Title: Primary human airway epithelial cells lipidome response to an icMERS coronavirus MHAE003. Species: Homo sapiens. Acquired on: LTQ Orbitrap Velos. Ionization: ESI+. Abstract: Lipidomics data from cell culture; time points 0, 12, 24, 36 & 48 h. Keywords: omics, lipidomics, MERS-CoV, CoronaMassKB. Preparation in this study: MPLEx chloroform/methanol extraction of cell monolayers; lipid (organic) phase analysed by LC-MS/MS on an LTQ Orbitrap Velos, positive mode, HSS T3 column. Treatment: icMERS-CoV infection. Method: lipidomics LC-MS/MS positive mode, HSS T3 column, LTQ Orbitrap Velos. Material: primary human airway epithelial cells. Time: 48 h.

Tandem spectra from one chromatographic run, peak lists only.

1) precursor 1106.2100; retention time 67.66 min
<pre>
m/z 552.8954 intensiteit 524
m/z 553.8328 intensiteit 999
m/z 554.7773 intensiteit 487
m/z 555.5051 intensiteit 38
</pre>

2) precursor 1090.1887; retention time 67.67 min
<pre>
m/z 282.3153 intensiteit 86
m/z 296.3308 intensiteit 260
m/z 520.5809 intensiteit 55
m/z 534.5972 intensiteit 55
m/z 538.5915 intensiteit 976
m/z 552.6072 intensiteit 999
</pre>

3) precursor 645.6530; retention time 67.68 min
<pre>
m/z 95.0856 intensiteit 796
m/z 97.1012 intensiteit 527
m/z 109.1012 intensiteit 999
m/z 111.1168 intensiteit 472
m/z 113.0597 intensiteit 220
m/z 121.1014 intensiteit 208
m/z 123.1168 intensiteit 918
m/z 125.1324 intensiteit 187
m/z 137.1324 intensiteit 830
m/z 151.1481 intensiteit 448
m/z 165.1638 intensiteit 330
m/z 183.1378 intensiteit 272
m/z 627.6442 intensiteit 189
m/z 645.6444 intensiteit 944
</pre>

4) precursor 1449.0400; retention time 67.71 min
<pre>
m/z 573.7949 intensiteit 277
m/z 600.7390 intensiteit 360
m/z 822.7804 intensiteit 513
m/z 847.7430 intensiteit 373
m/z 848.7969 intensiteit 287
m/z 854.2405 intensiteit 382
m/z 854.8445 intensiteit 443
m/z 856.7316 intensiteit 633
m/z 865.0297 intensiteit 289
m/z 871.7646 intensiteit 666
m/z 873.8396 intensiteit 999
m/z 1221.6143 intensiteit 451
m/z 1264.2738 intensiteit 262
m/z 1391.5757 intensiteit 428
</pre>

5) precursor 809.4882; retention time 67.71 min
<pre>
m/z 340.0623 intensiteit 699
m/z 418.4941 intensiteit 109
m/z 433.8349 intensiteit 95
m/z 503.0690 intensiteit 76
m/z 503.8422 intensiteit 41
m/z 626.7674 intensiteit 40
m/z 685.9030 intensiteit 38
m/z 748.9662 intensiteit 45
m/z 749.7794 intensiteit 236
m/z 750.8390 intensiteit 357
m/z 753.8496 intensiteit 99
m/z 790.9602 intensiteit 193
m/z 792.0792 intensiteit 535
m/z 792.6899 intensiteit 999
</pre>

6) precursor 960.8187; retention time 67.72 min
<pre>
m/z 577.7657 intensiteit 122
m/z 603.7227 intensiteit 158
m/z 605.7689 intensiteit 129
m/z 641.7595 intensiteit 67
m/z 643.7223 intensiteit 190
m/z 659.8168 intensiteit 80
m/z 661.8118 intensiteit 67
m/z 908.0405 intensiteit 284
m/z 910.0118 intensiteit 838
m/z 926.0168 intensiteit 999
m/z 927.0385 intensiteit 90
m/z 942.3374 intensiteit 57
m/z 943.0822 intensiteit 372
m/z 944.0408 intensiteit 395
</pre>

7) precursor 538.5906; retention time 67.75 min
<pre>
m/z 505.2890 intensiteit 59
m/z 520.8743 intensiteit 999
m/z 521.7960 intensiteit 55
</pre>

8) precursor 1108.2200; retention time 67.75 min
<pre>
m/z 297.3344 intensiteit 51
m/z 552.6077 intensiteit 161
m/z 553.6104 intensiteit 634
m/z 554.6135 intensiteit 999
m/z 555.6169 intensiteit 647
m/z 556.6191 intensiteit 157
</pre>

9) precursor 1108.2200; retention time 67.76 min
<pre>
m/z 552.8606 intensiteit 179
m/z 553.8502 intensiteit 648
m/z 554.8373 intensiteit 999
m/z 555.8188 intensiteit 705
m/z 556.8007 intensiteit 202
</pre>

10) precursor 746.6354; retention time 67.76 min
<pre>
m/z 184.1125 intensiteit 102
m/z 552.8702 intensiteit 999
m/z 605.7473 intensiteit 218
m/z 728.1118 intensiteit 34
m/z 728.9906 intensiteit 76
</pre>

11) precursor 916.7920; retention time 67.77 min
<pre>
m/z 575.7759 intensiteit 470
m/z 591.7340 intensiteit 74
m/z 601.7255 intensiteit 77
m/z 603.8270 intensiteit 97
m/z 605.7522 intensiteit 103
m/z 615.7097 intensiteit 70
m/z 617.7604 intensiteit 668
m/z 619.7898 intensiteit 126
m/z 643.7905 intensiteit 75
m/z 645.8093 intensiteit 291
m/z 882.1030 intensiteit 137
m/z 898.1967 intensiteit 78
m/z 899.2059 intensiteit 244
m/z 900.0675 intensiteit 999
</pre>

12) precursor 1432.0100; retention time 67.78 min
<pre>
m/z 578.8240 intensiteit 929
m/z 579.7446 intensiteit 318
m/z 626.0058 intensiteit 380
m/z 731.6594 intensiteit 359
m/z 830.0730 intensiteit 721
m/z 831.6920 intensiteit 493
m/z 836.7563 intensiteit 332
m/z 852.8154 intensiteit 384
m/z 853.8994 intensiteit 898
m/z 854.7805 intensiteit 999
m/z 1136.3602 intensiteit 318
m/z 1352.5869 intensiteit 377
m/z 1394.6473 intensiteit 468
m/z 1397.5568 intensiteit 347
</pre>

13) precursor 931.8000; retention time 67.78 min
<pre>
m/z 577.8646 intensiteit 431
m/z 578.7603 intensiteit 378
m/z 629.8857 intensiteit 143
m/z 631.1327 intensiteit 121
m/z 830.1656 intensiteit 158
m/z 858.1904 intensiteit 137
m/z 871.5818 intensiteit 110
m/z 872.9463 intensiteit 130
m/z 895.2600 intensiteit 135
m/z 896.2760 intensiteit 127
m/z 897.1970 intensiteit 419
m/z 913.3221 intensiteit 205
m/z 914.1217 intensiteit 999
m/z 915.1018 intensiteit 219
</pre>

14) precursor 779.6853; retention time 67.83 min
<pre>
m/z 552.8008 intensiteit 35
m/z 714.8510 intensiteit 34
m/z 717.0789 intensiteit 31
m/z 719.3341 intensiteit 54
m/z 721.9938 intensiteit 86
m/z 723.8396 intensiteit 301
m/z 732.2297 intensiteit 44
m/z 744.1987 intensiteit 115
m/z 744.8853 intensiteit 999
m/z 761.2465 intensiteit 223
m/z 762.0034 intensiteit 376
m/z 762.8628 intensiteit 282
</pre>

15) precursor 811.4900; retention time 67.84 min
<pre>
m/z 184.2305 intensiteit 118
m/z 340.3350 intensiteit 120
m/z 418.6590 intensiteit 216
m/z 419.6746 intensiteit 411
m/z 434.7370 intensiteit 185
m/z 503.7303 intensiteit 140
m/z 609.5399 intensiteit 102
m/z 699.8737 intensiteit 119
m/z 751.8815 intensiteit 149
m/z 752.9423 intensiteit 221
m/z 755.7356 intensiteit 169
m/z 793.2418 intensiteit 167
m/z 794.0585 intensiteit 999
m/z 794.8104 intensiteit 238
</pre>

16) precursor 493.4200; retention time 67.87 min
<pre>
m/z 109.1394 intensiteit 231
m/z 123.1479 intensiteit 189
m/z 135.1253 intensiteit 360
m/z 137.1691 intensiteit 125
m/z 149.1458 intensiteit 136
m/z 183.1706 intensiteit 632
m/z 191.2080 intensiteit 192
m/z 209.2104 intensiteit 413
m/z 237.2968 intensiteit 999
m/z 257.2640 intensiteit 609
m/z 285.3086 intensiteit 507
m/z 313.3435 intensiteit 412
m/z 457.6619 intensiteit 120
m/z 474.9659 intensiteit 250
</pre>

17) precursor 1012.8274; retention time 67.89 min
<pre>
m/z 408.4620 intensiteit 657
m/z 464.5596 intensiteit 203
m/z 549.6906 intensiteit 157
m/z 577.7708 intensiteit 274
m/z 605.8066 intensiteit 999
m/z 995.2771 intensiteit 69
</pre>

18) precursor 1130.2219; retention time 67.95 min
<pre>
m/z 501.7148 intensiteit 34
m/z 526.6321 intensiteit 32
m/z 527.8616 intensiteit 38
m/z 543.5825 intensiteit 32
m/z 552.8392 intensiteit 733
m/z 553.7184 intensiteit 35
m/z 554.7496 intensiteit 66
m/z 555.7280 intensiteit 42
m/z 571.7958 intensiteit 34
m/z 577.7773 intensiteit 135
m/z 578.8263 intensiteit 999
m/z 579.4354 intensiteit 66
m/z 1112.2152 intensiteit 44
m/z 1130.2201 intensiteit 101
</pre>

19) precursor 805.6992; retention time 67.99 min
<pre>
m/z 184.1797 intensiteit 135
m/z 607.0118 intensiteit 88
m/z 620.7880 intensiteit 203
m/z 681.9343 intensiteit 113
m/z 745.8966 intensiteit 222
m/z 747.9296 intensiteit 112
m/z 749.9059 intensiteit 72
m/z 758.9850 intensiteit 69
m/z 762.7937 intensiteit 83
m/z 770.2760 intensiteit 157
m/z 771.0150 intensiteit 169
m/z 773.8857 intensiteit 94
m/z 787.9072 intensiteit 999
m/z 788.8737 intensiteit 500
</pre>

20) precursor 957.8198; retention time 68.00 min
<pre>
m/z 603.6929 intensiteit 217
m/z 604.7747 intensiteit 191
m/z 656.9090 intensiteit 143
m/z 658.7223 intensiteit 232
m/z 897.9277 intensiteit 239
m/z 899.1724 intensiteit 157
m/z 900.0934 intensiteit 203
m/z 901.1285 intensiteit 230
m/z 922.2545 intensiteit 239
m/z 923.0762 intensiteit 358
m/z 939.1044 intensiteit 337
m/z 940.1155 intensiteit 999
m/z 941.1216 intensiteit 150
m/z 949.4714 intensiteit 267
</pre>

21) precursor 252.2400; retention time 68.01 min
<pre>
m/z 114.1362 intensiteit 40
m/z 121.9555 intensiteit 49
m/z 151.1939 intensiteit 33
m/z 154.0472 intensiteit 999
m/z 156.0596 intensiteit 191
m/z 170.1893 intensiteit 45
m/z 192.1302 intensiteit 167
m/z 196.0856 intensiteit 390
m/z 225.0220 intensiteit 30
m/z 236.1526 intensiteit 116
</pre>

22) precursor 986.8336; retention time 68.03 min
<pre>
m/z 603.7468 intensiteit 354
m/z 631.8900 intensiteit 84
m/z 667.8115 intensiteit 67
m/z 669.8412 intensiteit 327
m/z 846.0850 intensiteit 81
m/z 924.1166 intensiteit 77
m/z 927.3823 intensiteit 70
m/z 934.0610 intensiteit 370
m/z 936.0815 intensiteit 999
m/z 952.0498 intensiteit 825
m/z 953.1785 intensiteit 85
m/z 968.3579 intensiteit 298
m/z 969.1726 intensiteit 562
m/z 970.2428 intensiteit 146
</pre>

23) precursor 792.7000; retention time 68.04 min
<pre>
m/z 492.6728 intensiteit 96
m/z 494.7076 intensiteit 76
m/z 495.6892 intensiteit 76
m/z 520.6371 intensiteit 858
m/z 521.6622 intensiteit 999
m/z 522.7377 intensiteit 75
m/z 547.6775 intensiteit 208
m/z 548.6775 intensiteit 597
m/z 549.6827 intensiteit 899
m/z 574.7365 intensiteit 80
m/z 575.8026 intensiteit 110
m/z 607.7958 intensiteit 180
m/z 775.0581 intensiteit 114
m/z 775.9424 intensiteit 560
</pre>

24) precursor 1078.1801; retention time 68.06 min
<pre>
m/z 106.9131 intensiteit 37
m/z 268.2991 intensiteit 79
m/z 269.3051 intensiteit 47
m/z 296.3305 intensiteit 253
m/z 297.3344 intensiteit 247
m/z 473.3547 intensiteit 83
m/z 501.3806 intensiteit 119
m/z 524.5760 intensiteit 505
m/z 525.5792 intensiteit 903
m/z 526.5825 intensiteit 462
m/z 535.6046 intensiteit 50
m/z 552.6063 intensiteit 401
m/z 553.6101 intensiteit 999
m/z 554.6132 intensiteit 466
</pre>

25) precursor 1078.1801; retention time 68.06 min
<pre>
m/z 524.7772 intensiteit 600
m/z 525.7611 intensiteit 861
m/z 526.7549 intensiteit 310
m/z 552.7810 intensiteit 583
m/z 553.7913 intensiteit 999
m/z 554.7812 intensiteit 371
</pre>

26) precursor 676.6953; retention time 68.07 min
<pre>
m/z 616.8664 intensiteit 45
m/z 618.8545 intensiteit 43
m/z 620.9883 intensiteit 44
m/z 630.9489 intensiteit 31
m/z 640.8257 intensiteit 44
m/z 641.8898 intensiteit 140
m/z 645.0095 intensiteit 80
m/z 646.9987 intensiteit 58
m/z 649.0040 intensiteit 76
m/z 657.9082 intensiteit 301
m/z 658.9618 intensiteit 933
m/z 659.9304 intensiteit 999
</pre>

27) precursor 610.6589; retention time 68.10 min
<pre>
m/z 149.0446 intensiteit 144
m/z 221.0840 intensiteit 276
m/z 239.0948 intensiteit 135
m/z 281.0510 intensiteit 110
m/z 285.0092 intensiteit 307
m/z 297.3347 intensiteit 93
m/z 299.0612 intensiteit 154
m/z 301.3278 intensiteit 92
m/z 353.3952 intensiteit 107
m/z 355.0690 intensiteit 999
m/z 356.0697 intensiteit 166
m/z 415.0342 intensiteit 104
m/z 418.9959 intensiteit 104
m/z 591.6630 intensiteit 131
</pre>

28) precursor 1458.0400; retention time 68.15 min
<pre>
m/z 579.7673 intensiteit 247
m/z 604.8195 intensiteit 200
m/z 605.8217 intensiteit 457
m/z 851.9109 intensiteit 593
m/z 852.8842 intensiteit 498
m/z 853.8625 intensiteit 999
m/z 854.8562 intensiteit 458
m/z 855.8884 intensiteit 324
m/z 878.8711 intensiteit 219
m/z 879.8264 intensiteit 684
m/z 880.8384 intensiteit 717
m/z 881.8395 intensiteit 450
m/z 1439.6871 intensiteit 251
m/z 1440.4808 intensiteit 249
</pre>

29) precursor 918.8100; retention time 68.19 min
<pre>
m/z 578.7515 intensiteit 259
m/z 579.7364 intensiteit 266
m/z 603.7438 intensiteit 213
m/z 605.7446 intensiteit 133
m/z 617.7252 intensiteit 324
m/z 618.7347 intensiteit 259
m/z 619.7015 intensiteit 523
m/z 644.7515 intensiteit 175
m/z 645.7199 intensiteit 267
m/z 868.0426 intensiteit 142
m/z 874.0897 intensiteit 115
m/z 884.0468 intensiteit 260
m/z 901.1079 intensiteit 295
m/z 902.0221 intensiteit 999
</pre>

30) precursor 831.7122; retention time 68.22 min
<pre>
m/z 184.1689 intensiteit 745
m/z 575.7728 intensiteit 83
m/z 647.0160 intensiteit 105
m/z 690.9113 intensiteit 445
m/z 746.6993 intensiteit 57
m/z 772.1643 intensiteit 120
m/z 772.9545 intensiteit 184
m/z 773.9630 intensiteit 164
m/z 775.8562 intensiteit 68
m/z 796.0402 intensiteit 64
m/z 800.1025 intensiteit 77
m/z 813.2949 intensiteit 235
m/z 814.0275 intensiteit 999
m/z 814.9634 intensiteit 126
</pre>
